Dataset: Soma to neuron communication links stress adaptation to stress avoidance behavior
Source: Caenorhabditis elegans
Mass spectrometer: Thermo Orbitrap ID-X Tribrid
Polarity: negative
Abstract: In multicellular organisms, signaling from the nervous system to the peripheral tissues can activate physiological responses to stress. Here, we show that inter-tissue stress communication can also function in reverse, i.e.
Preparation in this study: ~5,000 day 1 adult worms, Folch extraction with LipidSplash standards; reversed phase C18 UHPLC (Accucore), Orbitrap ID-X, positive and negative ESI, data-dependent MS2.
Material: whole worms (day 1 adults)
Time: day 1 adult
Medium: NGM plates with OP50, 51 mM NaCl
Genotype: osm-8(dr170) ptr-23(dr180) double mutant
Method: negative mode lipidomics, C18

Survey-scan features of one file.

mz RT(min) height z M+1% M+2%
448.2265 5.07 4.4e4 - - -
491.2130 5.07 4.3e4 - - -
341.3057 5.10 1.1e5 - - -
381.2068 5.10 9.4e4 - - -
255.2258 5.10 4.8e4 - - -
872.5646 5.12 2.8e5 1 58 -
480.3457 5.12 1.8e5 - - -
796.4763 5.12 6.8e4 - - -
866.5541 5.15 7.2e4 - - -
864.5392 5.15 5.7e4 - - -
575.3436 5.15 4.7e4 - - -
882.5490 5.17 3.4e5 1 56 -
834.5494 5.17 1.5e5 1 50 -
902.5535 5.17 7.8e4 - - -
697.3595 5.20 1.3e5 1 58 -
389.2669 5.22 7.7e4 - - -
325.2747 5.22 7.6e4 - - -
912.5592 5.22 4.2e4 - - -
510.3794 5.25 1.0e5 - - -
519.2449 5.25 1.0e5 - - -
501.2340 5.25 8.3e4 - - -
728.5465 5.25 8.0e4 - - -
919.5514 5.25 7.1e4 - - -
842.5172 5.25 6.2e4 - - -
926.5753 5.25 5.5e4 1 61 -
435.1869 5.25 4.2e4 - - -
744.4815 5.28 6.7e4 - - -
922.5794 5.30 7.7e4 - - -
367.0887 5.30 7.6e4 - - -
591.3385 5.30 4.5e4 - - -
351.2513 5.33 2.9e5 - - -
517.2287 5.33 4.3e4 - - -
297.2797 5.35 2.0e5 - - -
613.5409 5.35 1.4e5 - - -
330.1638 5.35 4.9e4 - - -
393.2773 5.38 3.2e5 - - -
403.3061 5.38 1.6e5 - - -
641.5720 5.38 1.3e5 - - -
479.3374 5.38 1.1e5 - - -
395.2741 5.38 8.6e4 - - -
732.4815 5.38 6.1e4 - - -
643.1553 5.38 5.6e4 - - -
299.0060 5.40 5.2e4 - - -
509.1701 5.43 2.7e5 - - -
884.5644 5.43 1.2e5 1 64 -
507.2449 5.43 1.2e5 - - -
321.1918 5.43 4.4e4 - - -
443.3374 5.43 4.1e4 - - -
870.5492 5.45 1.5e5 - - -
854.5537 5.45 7.4e4 1 52 -
485.2390 5.45 5.8e4 - - -
760.5145 5.48 7.2e4 - - -
551.4678 5.48 6.0e4 - - -
413.2906 5.48 4.6e4 - - -
405.2491 5.48 4.5e4 - - -
397.2590 5.48 4.3e4 - - -
351.2514 5.50 2.1e5 - - -
856.5123 5.50 1.6e5 1 59 -
880.5699 5.50 1.6e5 1 37 -
878.5540 5.50 1.5e5 1 58 -
283.2536 5.50 9.6e4 - - -
499.2546 5.50 5.1e4 - - -
535.3122 5.50 4.7e4 - - -
257.2121 5.50 4.3e4 - - -
770.4970 5.53 1.2e5 - - -
283.2772 5.53 6.2e4 - - -
549.2550 5.53 5.0e4 - - -
844.5126 5.53 4.9e4 - - -
457.3168 5.53 4.3e4 - - -
435.1868 5.53 4.2e4 - - -
425.3058 5.55 2.0e5 1 35 -
519.3172 5.58 4.9e4 - - -
313.0784 5.60 1.7e5 - - -
844.5695 5.60 7.1e4 1 50 -
912.5586 5.60 6.6e4 - - -
297.0470 5.60 5.7e4 - - -
299.2590 5.60 5.7e4 - - -
910.5439 5.63 1.7e5 - - -
856.5339 5.63 1.6e5 1 44 -
792.5443 5.63 1.6e5 - - -
575.2705 5.63 4.2e4 - - -
748.5182 5.66 2.7e5 - - -
577.2328 5.66 2.1e5 1 36 -
894.5488 5.66 1.5e5 1 49 -
510.1708 5.66 1.0e5 - - -
283.2541 5.66 1.0e5 - - -
511.1667 5.66 5.6e4 - - -
340.2935 5.66 4.8e4 - - -
393.1762 5.66 4.4e4 - - -
529.3015 5.66 4.3e4 - - -
543.3900 5.66 4.2e4 - - -
768.4812 5.68 1.4e5 - - -
570.1924 5.68 6.7e4 - - -
476.2580 5.68 4.3e4 - - -
920.5646 5.71 6.0e4 - - -
750.4701 5.71 5.4e4 - - -
459.3262 5.71 4.6e4 - - -
832.5125 5.73 3.6e5 1 51 -
794.4970 5.73 2.9e5 1 45 -
395.3527 5.73 9.5e4 - - -
539.4678 5.73 4.8e4 - - -
591.3020 5.73 4.6e4 - - -
842.5543 5.76 8.3e4 1 62 -
397.3682 5.76 8.0e4 - - -
629.1579 5.76 4.3e4 - - -
776.4865 5.78 9.7e4 - - -
778.5013 5.78 7.1e4 - - -
257.0665 5.78 5.6e4 - - -
882.5825 5.78 4.9e4 - - -
295.2753 5.81 3.6e5 - - -
295.2732 5.81 2.8e5 - - -
898.5799 5.81 1.8e5 1 64 -
391.2517 5.81 1.4e5 - - -
475.3460 5.81 1.3e5 - - -
455.3373 5.81 9.0e4 - - -
840.5384 5.81 8.3e4 - - -
272.1220 5.81 8.0e4 - - -
254.2205 5.81 7.0e4 - - -
469.2287 5.81 5.7e4 - - -
370.3040 5.81 5.2e4 - - -
555.3900 5.81 5.2e4 - - -
820.5127 5.81 5.0e4 - - -
483.3323 5.81 4.5e4 - - -
260.1583 5.81 4.3e4 - - -
454.1926 5.81 4.3e4 - - -
539.2707 5.81 4.2e4 - - -
591.5356 5.83 3.7e5 - - -
592.5390 5.83 2.3e5 - - -
459.2700 5.83 2.1e5 - - -
758.4973 5.83 1.9e5 1 52 -
579.5358 5.83 1.7e5 1 33 -
613.5173 5.83 1.6e5 - - -
524.2443 5.83 8.8e4 - - -
866.5541 5.83 8.7e4 - - -
814.5226 5.83 7.1e4 - - -
577.2863 5.83 6.4e4 - - -
485.2751 5.83 6.4e4 - - -
637.1993 5.83 5.7e4 - - -
357.2642 5.83 5.3e4 - - -
816.5388 5.83 5.3e4 - - -
345.1187 5.83 5.0e4 - - -
392.2005 5.83 4.9e4 - - -
323.1499 5.83 4.9e4 - - -
483.3687 5.83 4.5e4 - - -
267.1600 5.83 4.4e4 - - -
261.1706 5.83 4.2e4 - - -
797.4387 5.86 2.4e5 - - -
569.1914 5.86 1.9e5 - - -
844.5696 5.86 7.1e4 - - -
494.2238 5.86 6.5e4 - - -
928.5544 5.86 6.2e4 - - -
497.3845 5.86 5.9e4 - - -
305.0230 5.86 5.0e4 - - -
651.2514 5.86 4.5e4 - - -
477.1973 5.86 4.4e4 - - -
376.2053 5.86 4.2e4 - - -
541.4470 5.88 1.3e5 - - -
810.4919 5.88 8.3e4 - - -
297.2070 5.88 5.6e4 - - -
292.1917 5.88 4.8e4 - - -
513.3793 5.88 4.5e4 - - -
515.3222 5.88 4.3e4 - - -
459.3264 5.91 1.1e5 - - -
862.5786 5.91 7.8e4 1 62 -
848.5644 5.91 5.9e4 - - -
353.1966 5.91 4.4e4 - - -
531.2445 5.91 4.1e4 - - -
920.5650 5.96 7.0e4 - - -
337.2361 5.96 5.5e4 - - -
284.1220 5.96 4.2e4 - - -
770.4966 5.99 1.2e5 - - -
655.4942 5.99 6.3e4 - - -
314.0098 5.99 4.4e4 - - -
589.2864 5.99 4.4e4 - - -
924.5594 6.01 1.2e5 - - -
274.1012 6.01 6.2e4 - - -
411.2020 6.01 5.8e4 - - -
573.2913 6.01 5.0e4 - - -
331.2126 6.01 4.5e4 - - -
506.2428 6.04 3.4e5 1 39 -
762.5338 6.04 1.6e5 1 52 -
858.5834 6.04 9.3e4 - - -
427.2333 6.04 5.6e4 - - -
305.2484 6.04 4.9e4 - - -
727.5183 6.06 3.0e5 1 40 22
427.2143 6.06 2.9e5 1 34 -
479.2234 6.06 2.8e5 1 37 57
887.5008 6.06 2.3e5 1 73 43
359.1520 6.06 2.2e5 - - -
557.2401 6.06 1.4e5 - - -
589.3050 6.06 1.3e5 - - -
565.2847 6.06 1.2e5 - - -
533.2605 6.06 1.1e5 - - -
603.3207 6.06 8.1e4 - - -
503.2680 6.06 7.6e4 - - -
473.2746 6.06 6.7e4 - - -
455.3012 6.06 6.4e4 - - -
605.3176 6.06 6.0e4 - - -
797.5161 6.06 5.5e4 1 80 -
499.3636 6.06 5.4e4 - - -
519.2629 6.06 5.1e4 - - -
471.2957 6.06 4.8e4 - - -
401.2902 6.06 4.5e4 - - -
940.5304 6.09 2.0e5 1 53 -
495.4414 6.09 1.0e5 - - -
760.5121 6.09 8.2e4 - - -
861.5024 6.09 7.6e4 - - -
321.1918 6.09 5.9e4 - - -
774.5279 6.09 5.5e4 - - -
467.3739 6.09 5.5e4 - - -
474.2422 6.09 4.2e4 - - -
782.4968 6.11 2.4e5 1 40 25
698.5355 6.11 1.3e5 1 50 -
290.1324 6.11 4.7e4 - - -
492.2527 6.11 4.2e4 - - -
882.5489 6.14 2.0e5 1 58 -
465.4310 6.14 1.9e5 1 40 -
383.3161 6.14 4.7e4 - - -
856.5697 6.16 1.4e5 - - -
764.4864 6.16 8.7e4 - - -
808.5125 6.19 2.3e5 1 48 -
746.4971 6.19 1.5e5 - - -
454.3533 6.19 1.4e5 - - -
427.3425 6.21 3.3e5 1 22 -
297.0972 6.21 6.0e4 - - -
491.2129 6.21 4.9e4 - - -
772.5125 6.24 3.5e5 1 48 -
405.1762 6.24 1.8e5 - - -
303.1083 6.24 1.3e5 - - -
441.2526 6.24 1.3e5 - - -
547.2761 6.24 1.2e5 - - -
461.2025 6.24 1.2e5 - - -
305.1239 6.24 1.1e5 - - -
368.2415 6.24 1.0e5 - - -
460.2245 6.24 1.0e5 - - -
529.2741 6.24 9.6e4 - - -
881.5743 6.24 7.8e4 - - -
273.1708 6.24 6.5e4 - - -
353.1965 6.24 6.5e4 - - -
302.1690 6.24 6.4e4 - - -
443.3011 6.24 6.3e4 - - -
295.2278 6.24 6.1e4 - - -
494.2234 6.24 6.1e4 - - -
281.1755 6.24 5.6e4 - - -
387.2748 6.24 5.5e4 - - -
340.2935 6.24 5.3e4 - - -
603.3018 6.24 4.9e4 - - -
580.3392 6.26 2.8e5 - - -
375.2021 6.26 2.8e5 - - -
401.2177 6.26 1.9e5 - - -
671.5207 6.26 1.8e5 - - -
512.2446 6.26 1.8e5 - - -
461.1441 6.26 1.8e5 - - -
491.2495 6.26 1.7e5 - - -
379.2519 6.26 1.6e5 - - -
373.1501 6.26 1.4e5 - - -
383.2801 6.26 1.4e5 - - -
383.1893 6.26 1.4e5 - - -
399.2384 6.26 1.3e5 - - -
318.1637 6.26 1.1e5 - - -
301.0930 6.26 1.1e5 - - -
555.3903 6.26 1.1e5 - - -
393.2127 6.26 1.1e5 - - -
391.1606 6.26 1.0e5 - - -
369.1915 6.26 9.6e4 - - -
521.2602 6.26 9.5e4 - - -
453.2340 6.26 8.5e4 - - -
499.2547 6.26 8.5e4 - - -
315.2175 6.26 8.2e4 - - -
441.2854 6.26 7.8e4 - - -
437.2388 6.26 7.7e4 - - -
465.2339 6.26 7.7e4 - - -
280.2361 6.26 7.6e4 - - -
458.1447 6.26 7.0e4 - - -
346.1585 6.26 6.8e4 - - -
563.3072 6.26 6.8e4 - - -
369.2281 6.26 6.6e4 - - -
448.2265 6.26 6.3e4 - - -
334.1587 6.26 5.9e4 - - -
300.1170 6.26 4.9e4 - - -
625.5774 6.29 2.6e5 - - -
463.3458 6.29 2.4e5 1 35 -
283.2806 6.29 2.1e5 - - -
269.1030 6.29 1.8e5 - - -
283.2844 6.29 1.7e5 - - -
319.1397 6.29 1.3e5 - - -
369.2642 6.29 9.9e4 - - -
381.2409 6.29 8.6e4 - - -
479.2496 6.29 8.3e4 - - -
509.2601 6.29 8.3e4 - - -
335.1710 6.29 7.5e4 - - -
258.1427 6.29 7.3e4 - - -
485.2752 6.29 7.3e4 - - -
311.1134 6.29 7.0e4 - - -
510.2189 6.29 6.6e4 - - -
447.1868 6.29 6.1e4 - - -
877.5994 6.29 5.8e4 - - -
357.2642 6.29 5.7e4 - - -
485.3479 6.29 5.6e4 - - -
332.1791 6.29 5.0e4 - - -
345.1187 6.29 4.6e4 - - -
344.1793 6.29 4.5e4 - - -
469.3166 6.29 4.3e4 - - -
910.5806 6.31 2.6e5 1 72 -
782.4971 6.31 1.8e5 - - -
866.5541 6.31 1.1e5 - - -
462.2423 6.31 5.9e4 - - -
858.5848 6.31 5.3e4 - - -
469.2439 6.31 4.5e4 - - -
846.5278 6.34 3.5e5 1 47 -
411.3476 6.37 2.4e5 1 26 -
729.4492 6.37 8.7e4 - - -
862.5802 6.37 7.1e4 - - -
762.5338 6.39 2.8e5 1 55 -
912.5589 6.39 6.8e4 - - -
796.5126 6.42 2.1e5 1 54 16
750.5340 6.44 1.6e5 - - -
886.5801 6.44 9.9e4 - - -
900.5965 6.44 9.8e4 - - -
916.5306 6.44 9.7e4 - - -
799.4546 6.44 6.6e4 - - -
589.2865 6.44 4.3e4 - - -
756.4601 6.47 2.6e5 1 39 -
698.5361 6.47 1.4e5 1 48 -
754.5023 6.47 8.1e4 - - -
536.3719 6.49 3.0e5 1 28 -
314.0097 6.49 5.3e4 - - -
325.2747 6.49 4.6e4 - - -
887.5186 6.52 1.0e5 1 56 -
376.1690 6.52 4.8e4 - - -
485.3116 6.52 4.6e4 - - -
966.5462 6.54 3.5e5 1 68 -
411.3840 6.54 1.8e5 - - -
860.5000 6.54 6.1e4 - - -
712.5518 6.54 5.3e4 - - -
455.3375 6.54 4.8e4 - - -
443.3010 6.54 4.6e4 - - -
577.3226 6.54 4.2e4 - - -
896.5644 6.57 2.0e5 1 51 -
872.5433 6.57 1.9e5 1 41 -
325.3110 6.57 1.5e5 1 27 -
473.2746 6.57 1.1e5 - - -
383.3163 6.57 5.6e4 - - -
455.3738 6.57 5.2e4 - - -
381.3007 6.57 5.0e4 - - -
395.3163 6.57 4.8e4 - - -
409.3319 6.57 4.6e4 - - -
409.2955 6.57 4.6e4 - - -
617.3173 6.57 4.6e4 - - -
589.3589 6.57 4.2e4 - - -
469.2076 6.57 4.1e4 - - -
755.4651 6.59 1.8e5 - - -
884.4860 6.59 1.0e5 - - -
467.3738 6.59 6.0e4 - - -
439.3788 6.59 5.9e4 - - -
296.2674 6.59 4.7e4 - - -
351.1444 6.59 4.3e4 - - -
309.2797 6.62 3.0e5 1 20 -
870.5277 6.62 2.2e5 1 63 -
587.4889 6.62 1.5e5 - - -
311.2953 6.62 1.3e5 - - -
371.2435 6.62 9.1e4 - - -
290.1324 6.62 7.7e4 - - -
341.1237 6.62 6.6e4 - - -
360.1741 6.62 6.5e4 - - -
469.3531 6.62 5.9e4 - - -
507.2807 6.62 4.9e4 - - -
411.2383 6.62 4.9e4 - - -
284.1219 6.62 4.6e4 - - -
457.3167 6.62 4.2e4 - - -
968.5529 6.64 8.3e4 - - -
385.2955 6.64 6.5e4 - - -
483.3323 6.64 6.3e4 - - -
559.3484 6.64 5.9e4 - - -
497.3843 6.64 4.9e4 - - -
476.2578 6.64 4.7e4 - - -
397.2956 6.64 4.7e4 - - -
302.1689 6.64 4.6e4 - - -
774.5287 6.67 1.3e5 - - -
385.1500 6.67 7.3e4 - - -
563.2706 6.67 4.9e4 - - -
589.3228 6.67 4.7e4 - - -
490.2734 6.67 4.2e4 - - -
620.4140 6.70 2.5e5 - - -
758.5332 6.70 5.1e4 - - -
912.5962 6.70 5.0e4 - - -
441.3582 6.72 1.5e5 1 24 -
734.4972 6.72 5.4e4 - - -
898.5801 6.72 5.3e4 - - -
337.2361 6.75 5.5e4 - - -
845.5060 6.77 1.5e5 1 56 -
880.5697 6.77 1.2e5 1 50 -
844.5695 6.77 1.1e5 1 60 -
878.5537 6.77 6.9e4 - - -
784.5126 6.80 1.7e5 1 51 -
646.3471 6.80 5.5e4 - - -
750.5339 6.82 1.7e5 1 52 -
794.4965 6.85 1.4e5 1 39 -
593.2813 6.85 5.6e4 - - -
755.4649 6.87 1.9e5 - - -
